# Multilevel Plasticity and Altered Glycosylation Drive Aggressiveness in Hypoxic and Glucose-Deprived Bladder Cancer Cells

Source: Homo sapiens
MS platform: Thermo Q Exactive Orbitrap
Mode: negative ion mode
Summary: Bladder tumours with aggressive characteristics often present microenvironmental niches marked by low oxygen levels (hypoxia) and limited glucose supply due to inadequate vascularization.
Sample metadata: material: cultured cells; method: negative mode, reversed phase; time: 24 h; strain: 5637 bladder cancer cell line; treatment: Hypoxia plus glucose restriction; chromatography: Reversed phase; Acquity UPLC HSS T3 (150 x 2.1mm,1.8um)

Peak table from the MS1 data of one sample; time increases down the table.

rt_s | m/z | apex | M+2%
276 | 454.8221 | 1.1e5 | -
276 | 192.9496 | 1.0e5 | -
276 | 290.8044 | 8.3e4 | -
276 | 376.8523 | 7.7e4 | -
276 | 387.8428 | 6.9e4 | -
276 | 313.8218 | 6.3e4 | -
278 | 262.8594 | 2.6e5 | -
278 | 147.9384 | 1.9e5 | -
278 | 199.1340 | 1.1e5 | -
278 | 187.8690 | 7.2e4 | -
278 | 302.9799 | 7.0e4 | -
278 | 297.9318 | 6.4e4 | -
278 | 212.9582 | 6.4e4 | -
279 | 483.8082 | 1.3e5 | -
279 | 467.8358 | 1.0e5 | -
279 | 197.1183 | 9.6e4 | -
279 | 176.8576 | 5.8e4 | -
280 | 310.8952 | 1.3e5 | -
280 | 178.9857 | 8.0e4 | -
280 | 538.7491 | 7.7e4 | -
280 | 101.9239 | 7.1e4 | -
280 | 362.8752 | 6.6e4 | -
281 | 333.2083 | 4.1e5 | -
281 | 451.1440 | 3.8e5 | -
281 | 315.1979 | 2.4e5 | -
281 | 414.2148 | 2.2e5 | -
281 | 465.8212 | 2.1e5 | -
281 | 184.8764 | 2.0e5 | -
281 | 481.1773 | 1.9e5 | -
281 | 387.1957 | 1.8e5 | -
281 | 115.0756 | 1.3e5 | -
283 | 315.8054 | 9.6e4 | -
283 | 180.9887 | 7.2e4 | -
284 | 232.8795 | 2.3e5 | -
284 | 212.9162 | 1.5e5 | -
284 | 372.9895 | 7.9e4 | -
284 | 371.8703 | 7.5e4 | -
284 | 132.9911 | 6.6e4 | -
285 | 386.8425 | 5.1e5 | -
285 | 174.9494 | 1.0e5 | -
285 | 334.8653 | 9.5e4 | -
285 | 307.9379 | 6.9e4 | -
287 | 353.2346 | 4.3e5 | -
287 | 427.3195 | 7.3e4 | -
287 | 326.9044 | 7.2e4 | -
288 | 450.8459 | 3.4e5 | -
288 | 354.8681 | 2.1e5 | -
288 | 330.8081 | 1.5e5 | -
288 | 518.8333 | 8.5e4 | -
288 | 129.0914 | 7.7e4 | -
288 | 169.8871 | 6.9e4 | -
288 | 486.7898 | 6.8e4 | -
289 | 385.8456 | 2.4e5 | -
289 | 174.9477 | 1.5e5 | -
289 | 305.9185 | 9.1e4 | -
289 | 281.8557 | 8.2e4 | -
289 | 159.0658 | 6.8e4 | -
289 | 190.9192 | 5.9e4 | -
291 | 229.1449 | 5.2e5 | -
291 | 324.8651 | 1.2e5 | -
291 | 309.8679 | 7.0e4 | -
291 | 275.8806 | 6.9e4 | -
291 | 257.8200 | 5.8e4 | -
292 | 440.8166 | 1.3e5 | -
292 | 241.1451 | 1.3e5 | -
292 | 178.9693 | 8.0e4 | -
292 | 192.9100 | 7.5e4 | -
293 | 119.9143 | 1.7e5 | -
293 | 303.9128 | 1.3e5 | -
293 | 277.9158 | 1.1e5 | -
293 | 405.8653 | 1.0e5 | -
293 | 534.8062 | 9.1e4 | -
293 | 296.8312 | 8.3e4 | -
293 | 235.9266 | 6.5e4 | -
295 | 290.8943 | 1.4e5 | -
295 | 397.0274 | 1.3e5 | -
295 | 308.8863 | 9.0e4 | -
295 | 187.8688 | 7.3e4 | -
295 | 171.8708 | 7.3e4 | -
295 | 316.8704 | 6.7e4 | -
296 | 370.8700 | 5.7e5 | -
296 | 144.1105 | 1.1e5 | -
296 | 214.8907 | 1.0e5 | -
296 | 378.8464 | 8.7e4 | -
296 | 299.8361 | 8.4e4 | -
296 | 308.9080 | 7.3e4 | -
296 | 296.9484 | 6.2e4 | -
296 | 338.8418 | 6.2e4 | -
297 | 256.1926 | 3.4e5 | -
297 | 254.9422 | 8.4e4 | -
297 | 375.8166 | 7.3e4 | -
298 | 197.0204 | 1.8e5 | -
298 | 102.9224 | 1.6e5 | -
298 | 342.8247 | 1.6e5 | -
298 | 311.8594 | 7.3e4 | -
298 | 201.1132 | 6.1e4 | -
298 | 324.7918 | 6.0e4 | -
300 | 224.9795 | 1.5e5 | -
301 | 343.8216 | 1.3e5 | -
301 | 222.8996 | 9.7e4 | -
